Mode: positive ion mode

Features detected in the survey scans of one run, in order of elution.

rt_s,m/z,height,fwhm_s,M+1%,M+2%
361,255.942,1.2e4,5,-,-
361,459.355,9.9e3,3,27,-
362,327.076,4.8e3,3,18,-
363,229.139,4.0e3,13,-,-
363,499.238,1.7e4,3,32,7
364,289.153,3.7e3,4,-,-
364,790.554,3.3e3,101,-,-
364,231.907,5.3e3,12,-,-
364,330.336,7.1e3,3,25,-
364,255.945,1.0e4,3,-,-
365,359.190,5.9e3,3,21,-
365,285.221,8.3e3,3,22,-
365,343.222,4.9e3,3,-,-
365,341.179,3.5e3,2,-,-
366,272.936,6.4e3,4,-,-
366,387.249,5.5e3,12,27,-
366,424.340,4.9e3,3,27,-
366,282.903,4.6e3,63,-,-
367,235.169,1.2e4,3,-,-
367,217.104,3.9e3,8,-,-
367,112.977,1.3e4,267,-,-
367,218.148,3.7e3,5,-,-
367,249.185,3.3e3,4,-,-
368,309.206,6.0e3,3,17,-
368,313.231,4.3e3,4,29,-
369,327.231,2.0e4,4,22,-
369,319.222,1.5e4,4,20,-
369,376.214,8.1e3,4,24,-
369,383.189,3.5e3,8,24,-
369,353.200,8.8e3,4,-,-
369,261.219,8.0e3,3,22,-
369,243.210,5.0e3,4,-,-
369,301.211,3.3e3,3,23,-
370,358.204,1.4e4,4,-,-
370,342.225,1.0e4,4,-,-
370,341.207,7.8e3,5,-,-
370,223.170,3.9e3,4,-,-
370,483.154,3.2e3,4,30,-
370,317.177,2.0e4,4,19,-
370,465.146,5.2e3,4,26,-
370,301.074,4.7e3,60,-,-
370,403.174,3.6e3,3,22,-
370,515.271,1.4e4,3,27,-
370,267.648,9.2e3,4,26,-
370,104.106,9.2e3,4,-,-
370,518.319,6.0e3,3,27,-
370,209.151,3.8e3,3,-,-
371,291.229,5.8e3,4,23,-
373,255.945,9.6e3,3,-,-
373,229.139,4.2e3,12,-,-
373,146.978,3.4e3,8,-,-
374,272.933,6.5e3,19,-,-
374,125.084,5.1e3,17,-,-
375,343.225,7.8e3,9,-,-
375,796.539,1.1e4,3,43,-
375,359.190,2.0e4,5,21,-
375,329.245,9.9e3,4,22,-
375,367.221,3.7e3,7,26,-
375,285.221,2.1e4,3,22,-
375,325.208,4.3e3,4,-,-
375,234.040,3.2e3,5,-,-
376,341.178,1.9e4,3,19,-
376,305.245,1.8e4,4,18,-
376,267.210,9.0e3,5,-,-
376,143.089,3.3e3,3,-,-
376,546.357,3.3e3,3,-,-
376,513.362,3.3e3,4,-,-
376,757.469,9.5e3,4,-,-
376,291.252,2.2e4,3,18,-
376,336.309,1.7e4,4,22,-
376,151.095,6.9e3,2,-,-
376,331.177,5.6e3,3,-,-
376,375.203,3.7e3,4,-,-
376,253.235,3.3e3,3,-,-
377,335.278,2.0e4,3,-,-
377,454.291,1.3e4,3,25,-
377,380.335,6.2e3,4,29,-
377,691.462,4.5e3,4,-,-
377,736.515,3.5e3,4,50,-
377,729.413,3.3e3,4,37,-
377,692.485,6.2e3,4,36,-
378,647.431,7.6e3,4,-,-
378,664.723,5.5e3,3,-,-
378,685.389,4.9e3,4,39,18
378,580.292,2.1e4,3,-,-
378,309.625,9.6e3,3,40,-
378,268.656,4.9e3,3,-,-
379,620.690,1.1e4,3,-,-
379,641.362,7.2e3,4,34,-
379,301.635,4.5e3,3,18,-
379,564.309,3.4e3,3,37,-
379,459.249,3.3e3,3,-,-
379,603.409,1.2e4,4,-,-
379,648.464,8.0e3,5,-,-
379,478.327,6.9e3,4,31,-
379,177.953,3.4e3,13,-,-
379,321.182,4.7e3,3,34,-
379,524.299,4.1e3,5,-,-
379,125.082,4.1e3,3,-,-
380,559.384,1.6e4,4,-,-
380,402.356,7.3e3,3,28,-
380,435.306,6.7e3,3,61,-
380,299.167,4.8e3,5,30,-
380,374.195,3.6e3,5,-,-
380,576.655,1.5e4,3,-,-
380,604.436,1.1e4,5,-,-
380,295.225,9.8e3,3,19,-
380,597.339,8.6e3,3,37,-
380,365.135,1.6e4,7,21,-
380,237.002,3.4e3,3,-,-
381,522.355,1.8e4,3,25,-
381,280.653,6.1e3,3,-,-
381,319.194,3.4e3,3,-,-
381,515.358,2.2e4,4,-,-
381,560.412,1.5e4,4,28,8
381,332.330,1.5e4,3,23,-
381,532.618,1.4e4,3,-,-
381,280.657,5.1e3,3,-,-
381,263.237,4.9e3,5,-,-
381,553.312,8.5e3,4,30,-
381,337.203,3.6e3,2,-,-
381,401.344,3.6e3,2,-,-
381,509.284,7.3e3,4,30,-
382,516.386,2.1e4,4,26,-
382,399.251,1.9e4,3,-,-
382,488.583,5.6e3,3,-,-
382,255.144,3.7e3,4,-,-
382,327.233,2.0e4,4,22,-
382,437.200,5.9e3,7,-,-
382,315.181,5.3e3,4,17,-
382,167.549,3.2e3,52,-,-
382,255.945,9.5e3,9,-,-
382,271.154,9.3e3,2,18,-
382,203.104,3.7e3,3,-,-
383,400.304,1.7e4,3,26,-
383,384.306,1.2e4,5,24,-
383,473.362,7.1e3,5,20,-
383,465.260,6.0e3,5,-,-
383,405.467,3.8e3,3,-,-
383,227.124,3.4e3,4,-,-
383,356.277,5.5e3,4,25,-
383,377.207,4.5e3,5,-,-
383,231.907,4.5e3,6,-,-
384,343.221,6.4e3,10,-,-
384,463.260,3.6e3,7,-,-
385,284.330,9.9e3,3,-,-
385,283.220,5.4e3,8,-,-
386,237.002,3.4e3,3,-,-
386,372.345,6.4e3,3,-,-
386,225.911,5.9e3,95,-,-
387,426.356,1.2e4,3,-,-
388,322.630,3.8e3,4,42,-
388,229.139,3.7e3,2,-,-
388,606.307,6.9e3,4,35,-
388,504.338,5.0e3,3,36,-
388,460.278,1.9e4,4,20,-
388,544.337,1.8e4,3,25,-
388,238.627,1.7e4,4,-,-
388,476.246,1.1e4,3,23,-
388,433.199,9.4e3,3,23,-
388,438.511,6.6e3,3,-,-
388,260.658,5.9e3,4,-,-
389,266.284,3.2e3,3,-,-
389,295.226,5.7e3,4,22,-
389,146.979,3.2e3,8,-,-
390,259.648,1.0e4,4,-,-
390,337.206,5.5e3,5,-,-
390,217.104,4.5e3,8,-,-
390,506.278,3.5e3,3,-,-
390,524.297,2.0e4,6,26,4
390,502.327,5.3e3,4,-,-
390,562.242,3.7e3,7,30,-
390,339.289,3.5e3,6,-,-
390,546.279,3.5e3,6,31,-
391,318.878,1.4e4,3,-,-
391,332.332,1.4e4,2,-,-
391,338.343,1.1e4,2,-,-
391,231.907,1.0e4,3,-,-
391,151.034,8.4e3,23,15,-
391,319.194,6.1e3,4,-,-
391,100.111,4.3e3,2,-,-
391,255.942,8.4e3,4,-,-
391,337.201,5.2e3,7,-,-
391,363.318,4.8e3,3,29,-
392,344.239,3.4e3,9,-,-
392,146.978,3.1e3,3,-,-
392,301.140,1.3e4,5,17,-
393,406.272,1.1e4,3,19,-
393,399.176,7.7e3,3,-,-
393,383.406,4.9e3,3,-,-
393,259.153,3.6e3,3,-,-
393,237.002,3.2e3,3,-,-
394,326.376,4.3e3,2,23,-
395,400.304,3.7e3,21,-,-
395,261.130,3.5e3,4,-,-
395,272.936,5.5e3,11,-,-
396,255.945,8.1e3,8,-,-
396,261.127,3.5e3,5,-,-
396,358.367,6.8e3,3,23,-
396,229.139,4.1e3,8,-,-
